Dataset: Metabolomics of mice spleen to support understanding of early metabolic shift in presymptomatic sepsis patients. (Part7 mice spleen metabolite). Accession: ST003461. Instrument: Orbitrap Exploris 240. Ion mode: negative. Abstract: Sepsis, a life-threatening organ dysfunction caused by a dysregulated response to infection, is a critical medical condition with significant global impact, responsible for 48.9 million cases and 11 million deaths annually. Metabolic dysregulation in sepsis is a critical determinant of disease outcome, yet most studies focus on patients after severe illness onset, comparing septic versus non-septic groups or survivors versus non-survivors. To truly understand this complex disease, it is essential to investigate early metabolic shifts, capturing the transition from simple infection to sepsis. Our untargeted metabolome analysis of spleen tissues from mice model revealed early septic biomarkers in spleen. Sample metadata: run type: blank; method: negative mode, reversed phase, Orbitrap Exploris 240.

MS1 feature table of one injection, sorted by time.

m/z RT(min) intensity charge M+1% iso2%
480.793 12.04 3.0e4 - - -
188.888 12.05 4.4e4 - - -
356.130 12.05 3.8e4 - - -
766.695 12.05 3.5e4 - - -
179.903 12.05 2.9e4 - - -
657.718 12.05 2.8e4 - - -
186.114 12.05 2.7e4 - - -
184.890 12.06 3.7e4 - - -
224.909 12.06 3.5e4 - - -
394.817 12.06 3.3e4 - - -
344.864 12.06 2.8e4 - - -
407.879 12.06 2.7e4 - - -
178.949 12.06 2.6e4 - - -
124.891 12.07 4.5e4 - - -
452.923 12.07 3.7e4 - - -
285.853 12.07 3.1e4 - - -
340.203 12.07 3.1e4 - - -
520.910 12.07 2.4e4 - - -
290.890 12.08 3.9e4 - - -
320.834 12.08 3.5e4 - - -
333.865 12.08 3.2e4 - - -
585.819 12.08 2.6e4 - - -
624.707 12.09 5.0e4 - - -
790.694 12.09 4.1e4 - - -
418.846 12.09 3.7e4 - - -
325.907 12.09 3.4e4 - - -
365.884 12.09 3.4e4 - - -
136.872 12.09 2.9e4 - - -
330.826 12.09 2.5e4 - - -
127.942 12.10 5.3e4 - - -
83.931 12.10 5.1e4 - - -
174.926 12.10 4.8e4 - - -
114.949 12.10 4.3e4 - - -
284.878 12.10 3.9e4 - - -
260.902 12.10 3.8e4 - - -
171.947 12.10 3.8e4 - - -
187.947 12.10 2.5e4 - - -
236.879 12.11 4.1e4 - - -
89.941 12.11 3.7e4 - - -
367.878 12.11 3.0e4 - - -
130.940 12.11 2.6e4 - - -
474.192 12.12 4.8e4 - - -
274.960 12.12 3.5e4 - - -
256.921 12.12 3.4e4 - - -
561.865 12.12 3.3e4 - - -
244.884 12.12 3.0e4 - - -
538.801 12.12 2.9e4 - - -
211.925 12.12 2.8e4 - - -
538.826 12.14 3.4e4 - - -
173.876 12.14 3.2e4 - - -
130.984 12.14 2.9e4 - - -
462.878 12.15 7.3e4 - - -
260.917 12.15 5.0e4 - - -
147.942 12.15 3.8e4 - - -
147.935 12.15 3.7e4 - - -
679.706 12.15 2.6e4 - - -
218.868 12.16 3.4e4 - - -
152.978 12.16 3.1e4 - - -
256.867 12.16 3.1e4 - - -
320.834 12.16 2.9e4 - - -
324.846 12.16 2.7e4 - - -
606.734 12.16 2.3e4 - - -
517.779 12.17 4.3e4 - - -
778.711 12.17 3.3e4 - - -
102.934 12.18 8.6e4 - - -
187.889 12.19 4.4e4 - - -
248.922 12.19 4.2e4 - - -
172.894 12.19 4.1e4 - - -
214.880 12.19 3.4e4 - - -
178.949 12.19 3.3e4 - - -
594.838 12.19 3.2e4 - - -
766.695 12.19 3.1e4 - - -
466.796 12.19 3.0e4 - - -
306.859 12.19 2.9e4 - - -
744.784 12.19 2.8e4 - - -
208.977 12.19 2.8e4 - - -
630.765 12.20 2.6e4 - - -
539.826 12.21 3.7e4 - - -
214.926 12.21 3.2e4 - - -
437.814 12.21 3.1e4 - - -
285.853 12.21 2.9e4 - - -
102.934 12.22 7.5e4 - - -
209.919 12.22 4.4e4 - - -
474.781 12.22 4.3e4 - - -
224.909 12.22 4.3e4 - - -
556.720 12.22 4.1e4 - - -
100.936 12.22 2.7e4 - - -
187.873 12.22 2.7e4 - - -
616.768 12.23 3.9e4 - - -
550.799 12.23 3.6e4 - - -
535.807 12.23 3.6e4 - - -
507.876 12.23 3.5e4 - - -
367.877 12.23 2.9e4 - - -
756.740 12.24 3.4e4 - - -
204.974 12.24 3.2e4 - - -
557.814 12.24 2.4e4 - - -
212.921 12.26 5.6e4 - - -
184.890 12.26 3.8e4 - - -
398.887 12.26 3.6e4 - - -
403.849 12.26 3.5e4 - - -
